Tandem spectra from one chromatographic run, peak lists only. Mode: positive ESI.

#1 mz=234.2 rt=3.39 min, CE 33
217.1,100.0

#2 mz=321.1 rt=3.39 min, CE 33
182.0,100.0; 303.0,13.7;
164.0,3.3

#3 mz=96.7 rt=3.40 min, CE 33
97.0,100.0; 95.9,92.3

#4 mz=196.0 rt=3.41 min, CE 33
163.9,100.0; 177.0,20.3;
178.0,6.3; 181.8,3.9;
179.1,2.4

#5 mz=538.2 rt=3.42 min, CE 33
235.1,100.0; 341.1,82.7;
175.1,72.5; 520.2,24.9;
205.0,23.9; 187.1,21.5;
323.3,15.1; 234.5,11.6;
160.0,8.6; 519.4,8.3;
504.1,7.4; 521.2,7.3;
375.1,6.6; 505.0,6.3;
281.0,5.7; 368.4,5.3;
291.2,5.2; 271.2,5.2;
282.1,4.6; 343.2,3.4;
358.5,3.3; 299.8,3.0;
298.8,2.8; 189.3,2.7;
283.2,2.4; 357.3,2.3;
217.1,2.1; 506.1,2.1;
455.9,2.0

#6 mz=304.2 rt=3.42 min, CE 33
287.0,100.0; 286.3,23.4;
199.2,16.0; 285.2,6.2;
258.2,3.2; 198.6,3.0

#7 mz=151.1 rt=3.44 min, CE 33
123.0,100.0; 151.0,25.1;
124.0,17.1; 122.0,3.1

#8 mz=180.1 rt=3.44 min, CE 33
163.0,100.0; 133.0,56.0;
134.0,52.0; 162.2,17.2;
131.9,12.3; 135.0,10.4;
160.9,10.2; 148.0,6.8;
147.0,4.6; 151.0,2.8;
180.1,2.0

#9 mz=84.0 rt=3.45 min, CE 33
83.9,100.0; 82.9,3.2

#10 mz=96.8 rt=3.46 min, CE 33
95.9,100.0; 97.0,96.1

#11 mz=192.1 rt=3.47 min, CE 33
174.9,100.0

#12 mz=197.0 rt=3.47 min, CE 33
179.0,100.0; 163.9,62.6;
135.0,49.3; 161.1,12.0;
165.0,7.5; 163.2,4.4;
107.0,3.0; 177.9,2.8;
181.8,2.5; 180.1,2.4

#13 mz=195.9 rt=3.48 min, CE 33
163.8,100.0; 163.1,21.7;
178.1,4.5; 181.9,4.4;
177.0,4.3; 179.0,2.7;
181.3,2.1

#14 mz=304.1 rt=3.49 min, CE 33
286.9,100.0; 198.9,21.5;
286.3,11.0; 285.4,5.6;
271.3,2.5; 111.0,2.2

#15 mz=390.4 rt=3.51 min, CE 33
313.2,100.0; 371.3,69.6;
372.3,56.5; 314.2,45.0;
325.3,35.6; 326.3,30.0;
373.4,17.2; 344.4,11.7;
343.4,11.2; 327.4,9.4;
315.3,5.9; 345.4,3.6;
342.6,2.2

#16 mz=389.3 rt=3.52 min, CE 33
313.2,100.0; 371.3,65.1;
325.3,42.2; 372.4,34.2;
314.4,27.5; 326.2,15.9;
343.3,14.6; 370.5,9.4;
344.4,7.9; 324.5,4.5

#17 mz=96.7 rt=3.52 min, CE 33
96.9,100.0; 69.0,0.6

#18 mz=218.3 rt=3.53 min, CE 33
200.2,100.0; 105.9,19.7;
87.9,19.4; 101.9,17.7;
201.3,14.7; 69.9,5.7;
174.0,5.0; 172.0,2.8;
155.1,2.1

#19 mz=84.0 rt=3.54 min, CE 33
83.8,100.0; 54.9,0.1

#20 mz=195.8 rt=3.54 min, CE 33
163.9,100.0; 163.2,26.2;
177.1,5.8; 178.0,5.3;
181.8,4.3; 181.1,2.6;
179.0,2.3

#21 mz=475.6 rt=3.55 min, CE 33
163.1,100.0; 164.0,8.7;
375.4,5.6; 457.5,2.6

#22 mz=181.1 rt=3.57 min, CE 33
134.0,100.0; 133.0,54.7;
135.1,37.8; 163.0,6.7;
136.0,4.5; 161.9,3.9;
160.9,2.2

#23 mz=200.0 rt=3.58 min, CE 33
182.1,100.0; 181.5,8.5

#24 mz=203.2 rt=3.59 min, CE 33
159.0,100.0; 185.3,28.5;
160.1,17.9; 184.6,9.9;
158.1,5.5; 168.1,4.5;
174.4,3.5; 186.2,2.7

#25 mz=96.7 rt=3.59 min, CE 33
96.9,100.0; 73.9,3.7;
78.8,2.0; 94.6,1.1;
55.0,0.9; 82.0,0.9

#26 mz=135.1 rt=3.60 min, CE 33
135.0,100.0; 89.0,1.8

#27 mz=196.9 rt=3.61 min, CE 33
164.0,100.0; 163.0,74.2;
180.0,56.9; 179.1,56.5;
165.1,54.2; 150.9,32.0;
168.1,27.5; 150.1,19.7;
133.0,17.6; 178.1,17.3;
136.0,15.7; 152.9,14.7;
151.9,13.0; 137.1,10.1;
141.1,8.9; 108.8,8.9;
97.2,7.7; 134.1,7.5;
196.7,6.7; 135.3,6.1;
80.9,6.0; 169.1,5.8;
181.6,5.7; 97.9,4.5;
125.1,4.4; 95.9,4.2;
90.1,4.2; 71.8,4.0;
99.1,3.0; 121.3,2.7;
101.5,2.5

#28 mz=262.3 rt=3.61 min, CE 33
200.3,100.0; 201.2,12.3;
244.2,11.5

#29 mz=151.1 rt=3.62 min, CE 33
123.0,100.0; 151.0,34.0;
122.0,13.8; 124.0,12.1;
133.0,3.4; 132.1,3.1

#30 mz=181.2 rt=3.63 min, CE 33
134.1,100.0; 133.1,74.5;
135.0,29.2; 132.2,7.8;
161.9,3.5; 163.0,2.7;
160.9,2.6; 136.1,2.3

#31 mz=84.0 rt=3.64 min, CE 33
83.9,100.0; 83.1,3.6

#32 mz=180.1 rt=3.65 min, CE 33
134.1,100.0; 133.1,78.2;
132.1,18.6; 135.0,17.8;
163.0,15.4; 160.8,6.5;
162.0,6.0; 151.0,3.8

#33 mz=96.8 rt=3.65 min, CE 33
95.9,100.0; 96.9,94.9

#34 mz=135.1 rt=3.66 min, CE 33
135.1,100.0; 89.0,12.8;
106.9,0.8; 117.0,0.6

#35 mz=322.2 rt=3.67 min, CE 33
305.2,100.0

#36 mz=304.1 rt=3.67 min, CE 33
286.7,100.0; 199.0,15.4;
285.3,5.0; 285.9,4.5

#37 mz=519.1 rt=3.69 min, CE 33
341.3,100.0; 357.2,62.7;
323.3,48.8; 339.1,27.6;
327.3,19.2; 321.2,15.8;
501.3,8.5; 281.2,6.3;
291.3,6.3; 217.2,4.0;
500.6,3.9; 163.1,3.5;
487.5,3.4; 503.1,2.8;
436.5,2.8; 307.3,2.4;
298.8,2.1; 462.6,2.0;
502.2,2.0

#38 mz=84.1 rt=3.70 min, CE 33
83.9,100.0; 83.1,3.3

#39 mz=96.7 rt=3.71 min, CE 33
96.8,100.0; 67.9,0.4

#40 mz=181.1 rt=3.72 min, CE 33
134.0,100.0; 133.0,72.9;
135.0,25.0; 162.9,19.5;
132.0,7.5; 162.0,5.8;
149.1,3.7; 164.0,2.2;
161.0,2.2

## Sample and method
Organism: Nicotiana tabacum
Strain: White Burley
Material: leaf
Method: LC-MS positive ion mode, Thermo LTQ
Data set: M-CMV infected Nicotiana tabacum
Accession: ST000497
